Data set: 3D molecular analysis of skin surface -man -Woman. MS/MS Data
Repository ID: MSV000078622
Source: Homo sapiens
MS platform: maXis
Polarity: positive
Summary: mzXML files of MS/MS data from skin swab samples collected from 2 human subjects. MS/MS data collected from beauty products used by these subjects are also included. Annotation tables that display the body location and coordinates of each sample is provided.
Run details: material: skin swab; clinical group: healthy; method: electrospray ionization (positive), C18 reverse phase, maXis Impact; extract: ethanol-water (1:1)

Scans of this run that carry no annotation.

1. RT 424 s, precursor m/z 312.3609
(96.9617,4);(131.0853,5);(133.0659,4);(140.9453,2);(147.9311,6);(151.1091,4);(159.1140,4);(174.0409,3)
(187.1457,6);(217.1891,4);(227.8125,4);(241.1894,3);(249.1160,5);(257.2536,5);(259.3261,4);(260.8731,3)
(263.1505,7);(268.0673,6);(269.1860,4);(279.0403,5);(295.1770,4);(295.2214,4);(296.2207,4);(297.2516,4)
(310.6895,3);(312.3613,100)

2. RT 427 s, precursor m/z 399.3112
(84.0410,5);(148.1008,7);(185.1261,7);(198.8054,6);(227.2366,6);(228.0954,5);(268.2307,4);(273.8198,5)
(276.8975,5);(283.2580,7);(289.0689,7);(293.7433,7);(296.2967,5);(301.1601,6);(311.2164,6);(311.2925,31)
(312.2944,13);(315.0195,6);(317.9792,9);(320.1156,5);(331.9550,5);(337.2990,5);(353.0071,6);(363.3073,7)
(377.7984,5);(389.6880,6);(394.7721,4);(399.3097,100)

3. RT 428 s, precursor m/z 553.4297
(129.9645,43);(133.0815,91);(144.0790,43);(160.1300,49);(177.1143,47);(183.2057,43);(210.1124,46);(221.1367,54)
(233.0690,53);(243.1499,50);(271.2595,74);(297.2974,59);(327.1751,45);(346.1865,45);(371.2325,62);(438.3376,47)
(445.9449,62);(453.3422,45);(465.3611,43);(487.3148,49);(488.4709,48);(496.3577,44);(522.3101,50);(538.3356,44)
(549.8287,43);(550.3290,50);(551.3398,100);(553.4364,56)

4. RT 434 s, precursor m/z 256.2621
(91.0502,5);(91.9526,7);(103.0692,6);(147.0876,6);(161.1009,3);(206.1161,8);(213.1463,7);(216.8286,6)
(220.2412,5);(254.1162,6);(254.1638,6);(256.2628,100)

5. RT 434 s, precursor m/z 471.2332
(130.9964,10);(136.9505,10);(142.9293,13);(143.0679,12);(151.1116,15);(186.8682,12);(228.1401,14);(236.9862,12)
(273.1151,11);(284.2805,10);(289.1328,14);(289.1700,12);(311.2890,12);(315.1674,10);(329.1902,11);(332.9632,10)
(367.2813,19);(391.3469,11);(399.3158,11);(411.3752,11);(413.1693,12);(436.2774,15);(451.3231,11);(468.1210,10)
(469.0213,11);(469.2952,15);(469.3831,14);(471.2374,100)

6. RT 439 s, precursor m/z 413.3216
(134.9988,6);(156.0910,6);(186.0013,7);(233.7803,7);(260.0701,5);(262.1152,6);(266.1320,8);(295.2615,14)
(297.9013,8);(307.9838,4);(309.1829,6);(311.2851,7);(312.3085,6);(314.2281,6);(314.8952,4);(318.1951,5)
(329.1864,6);(353.3430,5);(355.2195,5);(371.2314,7);(376.3214,5);(394.3009,7);(406.4655,6);(407.9955,3)
(411.3132,11);(411.3398,5);(411.7262,3);(413.3232,100)

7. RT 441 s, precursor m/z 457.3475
(119.0809,13);(123.0441,14);(125.0949,13);(133.0614,11);(144.0694,16);(155.0685,13);(177.1104,12);(201.1579,11)
(257.2283,12);(267.7938,11);(299.1841,12);(311.1844,11);(336.1264,12);(339.3300,42);(342.8510,14);(397.2348,11)
(397.2666,11);(397.3221,11);(415.2436,13);(419.1818,12);(420.2010,11);(428.4487,18);(439.3464,11);(442.3506,16)
(455.1786,13);(455.3185,25);(455.4037,12);(457.3478,100)

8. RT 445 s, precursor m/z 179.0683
(89.0353,25);(94.0389,19);(95.0488,18);(103.0490,19);(103.0631,22);(111.8895,4);(115.0545,21);(118.0331,16)
(120.0515,14);(122.1242,2);(133.0612,74);(137.8557,16);(148.1079,16);(161.0569,100);(162.0606,46)

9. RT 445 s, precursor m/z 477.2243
(91.0503,18);(120.0406,14);(139.9902,18);(161.0504,13);(201.1635,18);(243.1561,18);(251.0800,14);(279.0638,13)
(299.8799,14);(313.2485,17);(331.1972,14);(354.9349,14);(387.3418,15);(394.8863,14);(409.2832,13);(413.3352,16)
(418.2534,17);(420.7686,21);(434.6746,17);(435.1975,13);(443.6868,13);(453.1726,19);(473.4580,20);(474.3028,14)
(474.8100,17);(475.2943,16);(475.3237,19);(477.2221,100)

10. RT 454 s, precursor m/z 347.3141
(107.0632,6);(117.0893,10);(127.1441,46);(133.0843,85);(151.0937,100);(153.1023,32);(197.2220,27);(197.8776,6)
(237.1274,39);(281.2123,15);(285.2742,30);(304.1998,35);(317.1599,20);(322.2303,27);(327.3049,25);(345.0882,31)
(345.1766,19);(347.3124,52)

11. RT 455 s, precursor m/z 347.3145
(127.1373,14);(134.0893,22);(151.0947,100);(152.0919,15);(153.0998,17);(164.0291,14);(202.8777,5);(205.0890,13)
(221.1253,18);(222.0259,10);(327.2904,10);(345.0737,18)

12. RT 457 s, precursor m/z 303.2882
(109.9071,86);(219.2090,100);(223.1333,74);(229.0309,95);(245.8885,88);(261.1371,86);(279.7492,86);(301.1221,95)

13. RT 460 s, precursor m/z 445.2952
(105.0670,10);(205.1889,8);(229.0767,10);(233.0663,9);(265.1564,9);(299.2431,9);(311.2931,16);(341.2248,11)
(351.1775,9);(361.3179,11);(363.2353,8);(363.3377,10);(366.9884,8);(373.2365,13);(399.7899,9);(400.1003,8)
(408.1935,10);(426.3511,8);(434.2646,10);(435.2978,9);(442.3371,12);(442.7741,14);(443.1762,8);(443.2637,10)
(443.2804,8);(443.2930,8);(443.3347,11);(445.2935,100)

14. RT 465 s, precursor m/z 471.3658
(134.9991,6);(138.9046,3);(161.1289,4);(225.9365,5);(229.1063,4);(257.2286,5);(294.2142,6);(313.8445,3)
(316.2150,5);(333.1871,4);(338.3524,4);(363.9220,6);(377.2087,4);(378.2240,4);(380.1461,4);(387.2327,4)
(399.2687,6);(406.3179,3);(411.2225,4);(429.2858,3);(438.5381,4);(439.2135,6);(454.3008,4);(462.7722,4)
(468.4059,4);(469.3087,8);(469.3504,4);(471.3647,100)

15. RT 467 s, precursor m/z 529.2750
(118.9053,6);(142.9384,6);(185.1396,6);(222.1569,6);(239.1482,14);(271.1360,9);(275.1375,7);(287.2042,7)
(299.2361,6);(317.1671,6);(328.1913,6);(334.6762,6);(381.2837,7);(425.3326,15);(426.4085,7);(441.2761,6)
(455.1664,6);(463.2946,8);(469.3582,6);(471.3176,7);(474.2556,6);(485.1870,6);(487.3691,6);(488.4114,7)
(526.3066,6);(526.7818,7);(527.3978,11);(529.2754,100)

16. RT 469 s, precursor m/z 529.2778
(122.0902,2);(142.9359,5);(144.9307,2);(153.1663,3);(155.0414,3);(203.0961,3);(209.0466,3);(234.1216,2)
(239.1490,4);(275.2639,3);(301.1082,2);(328.1968,3);(330.2855,2);(331.2337,4);(343.6697,3);(389.3264,2)
(405.2906,3);(413.3477,2);(415.2352,2);(449.3875,6);(460.3137,3);(469.3512,3);(479.1914,2);(493.9269,2)
(517.5051,3);(525.9962,3);(527.5720,3);(529.2786,100)

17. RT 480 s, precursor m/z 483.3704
(95.0857,6);(97.0990,4);(109.0949,4);(110.1199,5);(125.0924,5);(143.0680,4);(171.1037,6);(189.1093,5)
(202.1951,5);(221.2289,4);(227.1257,7);(239.2527,5);(243.1699,6);(252.1533,4);(303.0692,4);(317.1527,5)
(324.2409,4);(345.1839,4);(445.3653,6);(452.2921,6);(463.1058,4);(468.3668,4);(480.3456,6);(480.8873,4)
(481.2658,6);(481.3055,6);(481.3602,44);(483.3722,100)

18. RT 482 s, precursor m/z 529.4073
(139.0758,3);(227.1276,4);(245.1441,4);(288.2007,4);(304.2275,4);(329.2013,4);(339.2910,4);(341.1656,5)
(341.6730,5);(380.2234,4);(426.2891,4);(452.1779,4);(454.0460,4);(457.0362,6);(466.3403,3);(469.3665,4)
(474.8059,4);(476.8853,5);(480.2592,4);(487.2798,4);(497.1075,4);(501.5766,4);(509.3871,5);(510.3905,4)
(518.1164,4);(526.3721,10);(527.2383,4);(529.4061,100)

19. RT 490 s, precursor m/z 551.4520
(113.0947,27);(133.0803,100);(143.1011,25);(175.0952,28);(177.1060,34);(186.0854,33);(221.1279,29);(232.1339,34)
(269.2816,27);(283.1820,34);(284.1830,33);(293.2176,37);(293.8893,37);(327.2214,38);(328.2157,34);(388.2858,26)
(414.8614,33);(417.2888,32);(475.7118,34);(501.7629,32);(512.4282,32);(517.3381,82);(517.8347,25);(517.8696,25)
(518.3695,31);(548.3890,26);(549.3642,29);(549.4220,31)

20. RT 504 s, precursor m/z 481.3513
(163.9398,3);(173.0735,3);(191.0976,3);(222.8241,4);(239.2618,4);(274.9467,2);(288.7742,3);(295.0985,4)
(301.0492,3);(312.7344,4);(343.3338,3);(354.3090,3);(371.0898,2);(371.8031,2);(374.2861,3);(401.1551,4)
(411.3187,3);(415.2875,3);(438.5083,3);(440.2853,3);(447.7199,3);(456.6785,4);(465.3652,3);(476.0943,3)
(479.2911,4);(479.3523,5);(479.8010,4);(481.3517,100)

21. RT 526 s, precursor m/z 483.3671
(134.9989,6);(137.1066,8);(156.0713,8);(221.1370,5);(236.2118,5);(243.1157,6);(272.2246,9);(275.2174,8)
(283.2347,6);(331.9980,9);(338.2458,8);(381.3415,8);(385.2492,6);(393.2113,7);(413.2704,6);(422.8485,10)
(452.3257,7);(480.2806,6);(480.3242,6);(480.8418,10);(481.1838,4);(481.2683,15);(481.3501,16);(483.3665,100)

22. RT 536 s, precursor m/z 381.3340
(95.9649,10);(138.1129,5);(179.1263,6);(236.9864,7);(243.0507,7);(249.2859,6);(250.0563,3);(250.1664,5)
(288.7541,5);(293.0988,7);(312.9951,6);(314.9910,7);(315.0157,12);(346.6718,5);(360.1919,5);(370.8025,5)
(379.2112,10);(381.3329,100)

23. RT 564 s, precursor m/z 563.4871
(92.8942,18);(111.1123,15);(113.1303,16);(115.0731,18);(117.0854,27);(127.1398,15);(141.1561,16);(155.1804,15)
(184.9720,17);(197.2222,34);(213.2195,15);(235.1782,15);(255.2651,87);(263.2482,15);(270.9777,18);(309.2259,29)
(312.7564,14);(313.3112,100);(315.3131,24);(359.1925,15);(362.9319,31);(389.3664,17);(448.9853,14);(561.3210,23)
(561.3349,19);(561.4089,33);(561.4230,47);(563.4845,32)

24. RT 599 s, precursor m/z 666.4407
(135.0011,6);(226.9249,8);(226.9549,6);(256.9626,10);(270.9813,5);(283.2582,10);(311.2927,9);(312.2990,5)
(314.9951,5);(447.9232,6);(515.3352,5);(531.3918,6);(531.9516,6);(595.4740,7);(610.4183,7);(610.9297,8)
(623.9743,7);(632.3478,13);(632.4484,100);(632.9479,68);(633.4470,42);(633.9502,11);(634.4787,6);(648.1088,8)
(662.9455,6);(663.4965,10);(664.7298,5);(666.4433,12)

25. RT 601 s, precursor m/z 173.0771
(76.3112,23);(173.0767,100)

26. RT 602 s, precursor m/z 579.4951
(113.0671,12);(123.0109,10);(217.9434,9);(241.9935,9);(308.8889,10);(323.2307,13);(409.7216,10);(414.1929,12)
(415.1249,9);(444.1810,12);(454.1639,10);(474.2849,12);(476.8873,10);(488.1799,10);(492.3218,9);(493.0639,12)
(499.0385,11);(500.4220,10);(509.0417,12);(511.0732,11);(520.6915,12);(535.4484,9);(539.1340,10);(549.9213,10)
(558.5226,10);(576.3895,17);(577.4816,22);(579.4957,100)

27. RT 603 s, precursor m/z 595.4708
(121.0959,20);(133.0359,21);(219.0171,14);(246.8501,16);(252.2193,18);(257.2471,18);(281.2485,20);(293.8586,12)
(324.2404,18);(367.1018,14);(419.1365,19);(431.1877,14);(487.9250,14);(493.3467,13);(507.8167,17);(508.2025,14)
(520.3102,17);(535.3056,14);(548.4522,14);(578.4979,13);(583.9962,19);(592.5690,15);(592.7088,14);(592.8657,20)
(593.3146,16);(593.4222,40);(593.5521,13);(595.4706,100)

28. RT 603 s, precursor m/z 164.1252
(77.9434,15);(95.1341,17);(102.0891,13);(103.0064,5);(120.0992,18);(125.8992,11);(125.9841,11);(146.0923,15)
(146.9716,14);(162.1203,17);(164.1262,100)

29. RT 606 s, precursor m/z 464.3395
(119.9970,19);(213.0999,12);(234.0970,17);(259.9099,15);(262.0252,17);(271.2668,17);(311.9221,16);(325.9631,14)
(326.8835,11);(328.0115,8);(344.0275,17);(356.0493,7);(369.3668,16);(381.3066,8);(394.8784,17);(398.2787,8)
(422.2513,16);(425.1310,6);(457.9937,8);(461.2660,13);(462.2923,15);(462.6561,8);(464.3390,100)

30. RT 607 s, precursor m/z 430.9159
(158.9638,39);(226.9491,100);(228.9552,12);(243.0038,9);(267.9760,13);(276.1093,13);(294.9342,12);(311.2825,15)
(397.2345,15);(428.2753,19);(428.3824,14);(429.2417,23);(429.3171,25);(429.3958,18)
